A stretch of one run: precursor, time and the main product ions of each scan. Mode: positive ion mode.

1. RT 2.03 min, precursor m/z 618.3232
[86.0121]=128
[143.0446]=125
[155.0471]=119
[171.0450]=547
[173.0244]=109
[177.0712]=104
[244.1428]=423
[246.0858]=197
[256.1442]=162
[284.1423]=313
[301.1696]=212
[373.1960]=669
[393.9606]=121
[414.1532]=113
[414.2252]=1000
[415.2296]=204
[455.9803]=120
[475.9870]=118
[477.9828]=221
[540.0025]=565
[558.0140]=239
[618.3243]=597

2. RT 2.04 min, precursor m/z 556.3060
[70.0132]=61
[127.0474]=212
[129.0270]=65
[129.0633]=164
[147.0406]=203
[155.0473]=384
[157.0630]=137
[169.1013]=60
[171.0445]=64
[189.0583]=306
[197.0994]=62
[200.0756]=73
[244.1068]=1000
[245.1099]=128
[257.1037]=190
[268.1448]=70
[284.1057]=62
[301.1343]=584
[302.1378]=111
[342.1999]=158
[370.1960]=80
[400.2087]=133

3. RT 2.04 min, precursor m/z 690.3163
[86.0114]=130
[171.0450]=193
[187.0781]=879
[244.1062]=151
[357.1653]=579
[399.6644]=185
[448.1931]=284
[448.6945]=166
[454.2234]=770
[455.2253]=163
[504.7199]=150
[511.2473]=137
[512.2285]=122
[512.7292]=122
[533.2307]=164
[624.2999]=567
[625.3050]=212
[626.2861]=1000
[626.7878]=576
[627.2886]=241
[628.2747]=287
[690.3146]=541

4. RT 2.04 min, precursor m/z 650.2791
[86.0120]=94
[120.0412]=101
[127.0474]=88
[155.0476]=114
[171.0450]=381
[177.0712]=182
[188.0741]=136
[189.0580]=1000
[190.0623]=92
[230.0897]=148
[240.0750]=119
[244.1054]=81
[258.0874]=990
[259.0910]=88
[276.0997]=244
[414.2259]=95
[428.1678]=93
[434.1949]=152
[446.1805]=846
[447.1832]=179
[462.1916]=209
[618.3223]=79

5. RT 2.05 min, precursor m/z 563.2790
[70.0131]=145
[127.0473]=187
[129.0640]=86
[155.0467]=298
[171.0443]=96
[187.0413]=65
[189.0593]=104
[199.0786]=76
[217.0930]=1000
[218.0966]=102
[226.0951]=72
[256.1082]=283
[274.1207]=394
[275.1224]=65
[357.1649]=95
[386.1925]=93
[442.2242]=78
[443.2193]=115
[475.2400]=101
[554.2792]=85
[554.7734]=67
[563.2839]=81

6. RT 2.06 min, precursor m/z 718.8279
[70.0128]=145
[169.0652]=124
[171.0456]=124
[189.0578]=137
[244.1066]=779
[399.6642]=144
[414.1890]=598
[415.1917]=131
[448.1930]=278
[511.2474]=794
[512.2396]=250
[533.2308]=258
[568.7496]=133
[617.2803]=143
[628.2697]=234
[645.7926]=119
[654.7977]=1000
[655.2988]=709
[655.7986]=283
[681.3212]=755
[682.3246]=269
[718.8283]=904

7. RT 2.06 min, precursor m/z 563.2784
[70.0127]=161
[127.0471]=234
[129.0641]=61
[155.0471]=339
[171.0452]=90
[189.0580]=115
[199.0787]=76
[217.0932]=1000
[218.0954]=110
[226.0943]=61
[256.1079]=273
[260.1036]=52
[274.1198]=359
[357.1636]=92
[386.1945]=75
[390.2019]=62
[442.2235]=72
[443.2182]=104
[475.2439]=68
[499.2422]=54
[554.2771]=75
[563.2787]=67

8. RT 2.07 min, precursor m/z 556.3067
[70.0131]=66
[86.0125]=59
[86.0481]=56
[127.0475]=262
[129.0629]=147
[147.0413]=211
[155.0477]=389
[157.0630]=167
[169.1009]=60
[171.0437]=68
[189.0582]=290
[197.1004]=91
[200.0755]=67
[229.1050]=59
[244.1071]=1000
[245.1100]=133
[257.1032]=156
[268.1462]=60
[301.1334]=529
[302.1366]=94
[342.2003]=144
[400.2086]=163

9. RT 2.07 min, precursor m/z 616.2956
[86.0115]=155
[127.0475]=179
[143.0454]=138
[155.0470]=211
[171.0445]=833
[173.0236]=163
[226.1301]=125
[244.1427]=420
[246.0858]=275
[256.1448]=292
[257.1029]=177
[284.1420]=462
[299.1553]=121
[301.1713]=214
[318.1151]=115
[342.1997]=135
[373.1971]=834
[374.1982]=191
[414.1534]=155
[414.2257]=1000
[415.2281]=163
[527.2421]=147

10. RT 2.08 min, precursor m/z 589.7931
[70.0130]=333
[115.0452]=319
[127.0470]=338
[155.0475]=489
[189.0582]=540
[226.0939]=858
[242.0916]=463
[244.1073]=380
[259.1197]=555
[318.1146]=279
[325.1354]=290
[370.1604]=281
[410.1583]=300
[414.2259]=354
[418.1853]=627
[509.2490]=362
[511.2823]=638
[517.7641]=912
[518.2621]=1000
[518.7613]=400
[568.3085]=452
[589.7936]=504

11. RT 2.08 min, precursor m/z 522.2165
[86.0118]=281
[120.0402]=162
[143.0451]=200
[148.0258]=54
[155.0464]=43
[171.0450]=330
[177.0711]=197
[189.0582]=57
[205.0553]=187
[300.1042]=43
[318.1141]=1000
[319.1187]=148

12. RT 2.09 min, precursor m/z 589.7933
[70.0126]=406
[115.0453]=395
[127.0473]=401
[155.0471]=474
[189.0575]=476
[226.0941]=944
[242.0909]=402
[244.1061]=285
[244.1429]=283
[259.1183]=502
[283.1215]=366
[370.1620]=363
[410.1567]=289
[414.2242]=380
[418.1842]=365
[509.2473]=309
[511.2831]=626
[517.7651]=918
[518.2614]=1000
[518.7615]=460
[568.3090]=450
[589.7936]=462

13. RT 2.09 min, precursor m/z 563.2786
[70.0126]=173
[127.0479]=199
[129.0635]=72
[141.0651]=74
[155.0475]=302
[171.0454]=59
[189.0584]=130
[199.0788]=112
[217.0930]=1000
[218.0953]=122
[226.0942]=91
[256.1084]=253
[260.1030]=76
[274.1196]=357
[275.1239]=60
[357.1655]=113
[386.1957]=69
[442.2217]=69
[443.2194]=99
[475.2412]=83
[554.2763]=135
[563.2801]=77

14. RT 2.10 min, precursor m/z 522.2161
[86.0120]=270
[120.0400]=166
[127.0469]=44
[143.0451]=207
[148.0249]=57
[171.0447]=384
[177.0714]=198
[205.0555]=198
[300.1023]=59
[318.1142]=1000
[319.1172]=166

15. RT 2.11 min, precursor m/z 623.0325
[155.0468]=45
[171.0439]=43
[289.9239]=36
[331.9399]=78
[351.9468]=79
[393.9601]=156
[413.9657]=116
[415.9632]=123
[455.9792]=142
[457.9764]=46
[475.9875]=169
[477.9839]=286
[540.0023]=827
[541.0063]=101
[558.0131]=272
[623.0317]=1000

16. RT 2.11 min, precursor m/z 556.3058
[70.0130]=197
[86.0124]=172
[115.0456]=105
[127.0469]=307
[129.0647]=211
[143.0459]=148
[147.0403]=194
[155.0477]=591
[157.0634]=137
[169.1001]=133
[171.0447]=287
[189.0576]=393
[197.1009]=171
[226.0941]=106
[244.1067]=1000
[245.1089]=155
[257.1031]=220
[268.1445]=105
[301.1345]=630
[317.1313]=158
[318.1117]=121
[342.2014]=151

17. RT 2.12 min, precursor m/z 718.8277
[70.0130]=128
[169.0651]=124
[171.0449]=150
[189.0578]=537
[244.1068]=880
[268.1093]=113
[414.1893]=660
[415.1927]=113
[448.1917]=252
[511.2473]=794
[512.2417]=269
[533.2300]=222
[533.7332]=150
[568.7520]=146
[617.2780]=177
[628.2696]=232
[654.7975]=1000
[655.2990]=782
[655.7999]=287
[681.3209]=758
[682.3246]=266
[718.8284]=921

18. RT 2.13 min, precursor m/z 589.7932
[70.0130]=273
[115.0449]=308
[127.0474]=256
[155.0477]=321
[198.0960]=220
[226.0944]=740
[242.0912]=318
[259.1193]=495
[283.1212]=296
[325.1354]=187
[370.1614]=267
[410.1588]=255
[414.2256]=275
[427.1839]=248
[509.2501]=380
[509.7533]=201
[511.2835]=608
[517.7637]=1000
[518.2624]=952
[518.7618]=410
[568.3065]=423
[589.7943]=570

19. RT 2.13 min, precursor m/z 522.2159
[86.0119]=262
[120.0402]=183
[143.0455]=260
[148.0249]=46
[171.0446]=387
[177.0717]=175
[205.0551]=203
[300.1013]=44
[318.1142]=1000
[319.1172]=178

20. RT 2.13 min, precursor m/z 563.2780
[70.0127]=319
[127.0481]=477
[129.0628]=228
[143.0438]=133
[155.0470]=513
[171.0446]=314
[187.0423]=145
[189.0589]=239
[217.0924]=1000
[218.0972]=170
[226.0952]=151
[256.1092]=373
[260.1018]=455
[268.1074]=135
[274.1206]=328
[275.1226]=132
[329.1422]=316
[357.1634]=558
[383.6671]=157
[432.1958]=236
[499.2237]=328
[561.7640]=145

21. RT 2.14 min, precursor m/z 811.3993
[217.0933]=69
[226.0940]=57
[274.1205]=71
[318.1143]=50
[352.1493]=49
[370.1598]=80
[442.2218]=291
[443.2247]=39
[449.2057]=45
[467.2167]=56
[499.2467]=170
[500.2492]=54
[520.2453]=53
[538.2585]=148
[577.2715]=104
[595.2830]=204
[596.2859]=54
[683.3384]=147
[684.3405]=44
[740.3599]=39
[793.3865]=41
[811.4009]=1000

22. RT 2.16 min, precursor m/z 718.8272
[70.0128]=126
[171.0453]=153
[189.0577]=581
[244.1068]=844
[318.1141]=157
[414.1888]=607
[415.1931]=135
[448.1915]=229
[448.6927]=123
[511.2460]=773
[512.2455]=258
[533.2314]=237
[533.7307]=130
[617.2784]=122
[617.7814]=125
[628.2692]=245
[654.7966]=1000
[655.2972]=696
[655.7999]=293
[681.3210]=667
[682.3247]=234
[718.8293]=773

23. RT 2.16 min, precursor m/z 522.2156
[86.0119]=247
[120.0403]=182
[143.0451]=226
[148.0249]=56
[171.0449]=354
[172.0471]=41
[177.0714]=171
[205.0547]=186
[300.1009]=44
[318.1142]=1000
[319.1171]=161

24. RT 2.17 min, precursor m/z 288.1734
[72.0285]=53
[86.0483]=721
[87.0518]=56
[110.0282]=45
[116.0291]=113
[129.0636]=74
[143.0816]=1000
[144.0840]=55

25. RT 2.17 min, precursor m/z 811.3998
[155.0471]=53
[217.0933]=89
[226.0938]=55
[274.1208]=78
[318.1132]=94
[352.1457]=43
[370.1602]=64
[442.2212]=282
[443.2251]=71
[467.2166]=74
[499.2454]=205
[500.2470]=61
[520.2478]=64
[538.2595]=156
[539.2625]=49
[577.2703]=123
[595.2831]=223
[596.2858]=82
[683.3383]=163
[684.3383]=60
[793.3854]=44
[811.4003]=1000

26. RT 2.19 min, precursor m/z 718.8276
[155.0478]=158
[171.0449]=292
[189.0581]=449
[244.1065]=917
[268.1101]=172
[318.1145]=659
[399.6631]=156
[414.1902]=727
[415.1919]=171
[448.1929]=294
[511.2464]=861
[512.2390]=316
[512.7272]=149
[533.2325]=295
[617.2773]=170
[628.2685]=200
[654.7968]=1000
[655.2970]=805
[655.7997]=334
[681.3199]=858
[682.3243]=327
[718.8284]=955

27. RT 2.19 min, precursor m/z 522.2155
[86.0119]=248
[120.0400]=180
[143.0452]=237
[148.0250]=53
[171.0448]=350
[177.0714]=193
[205.0552]=198
[300.1017]=46
[318.1138]=1000
[319.1166]=167

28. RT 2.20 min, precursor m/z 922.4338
[242.0897]=40
[268.1103]=37
[318.1141]=37
[394.1610]=33
[412.1721]=50
[414.1902]=41
[491.2197]=39
[509.2310]=119
[510.2322]=35
[511.2465]=400
[512.2487]=97
[568.2691]=39
[679.3057]=71
[681.3204]=126
[682.3248]=47
[778.3776]=551
[779.3804]=219
[780.3842]=54
[847.4021]=38
[904.4243]=28
[920.4532]=46
[922.4346]=1000

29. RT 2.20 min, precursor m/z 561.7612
[70.0128]=308
[127.0472]=259
[129.0635]=152
[155.0473]=237
[171.0444]=330
[217.0924]=353
[256.1078]=123
[260.1039]=718
[268.1086]=174
[274.1206]=156
[318.1139]=142
[329.1421]=587
[357.1644]=1000
[358.1676]=254
[383.6676]=295
[384.1712]=154
[432.1969]=405
[432.6998]=202
[488.7216]=125
[499.2226]=364
[527.2423]=144
[561.7624]=346

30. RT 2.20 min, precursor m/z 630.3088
[86.0117]=117
[127.0472]=117
[129.0634]=93
[143.0452]=136
[155.0470]=185
[171.0444]=751
[172.0480]=102
[188.0737]=291
[189.0579]=1000
[190.0603]=97
[244.1075]=127
[256.1440]=256
[284.1416]=496
[285.1444]=112
[286.1198]=139
[302.1548]=99
[318.1149]=167
[329.1306]=233
[414.2258]=203
[424.2102]=271
[442.2231]=294
[472.2354]=323

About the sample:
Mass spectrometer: impact HD
Study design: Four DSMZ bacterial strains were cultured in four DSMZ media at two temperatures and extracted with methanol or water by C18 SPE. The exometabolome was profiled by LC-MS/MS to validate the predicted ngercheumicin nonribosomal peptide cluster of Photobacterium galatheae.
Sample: medium: DSMZ medium 514; setting: growth temperature 30 C; run type: medium control; extract: methanol
Data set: Untargeted LC-MS/MS bacterial exometabolome
Keywords: Natural products
Repository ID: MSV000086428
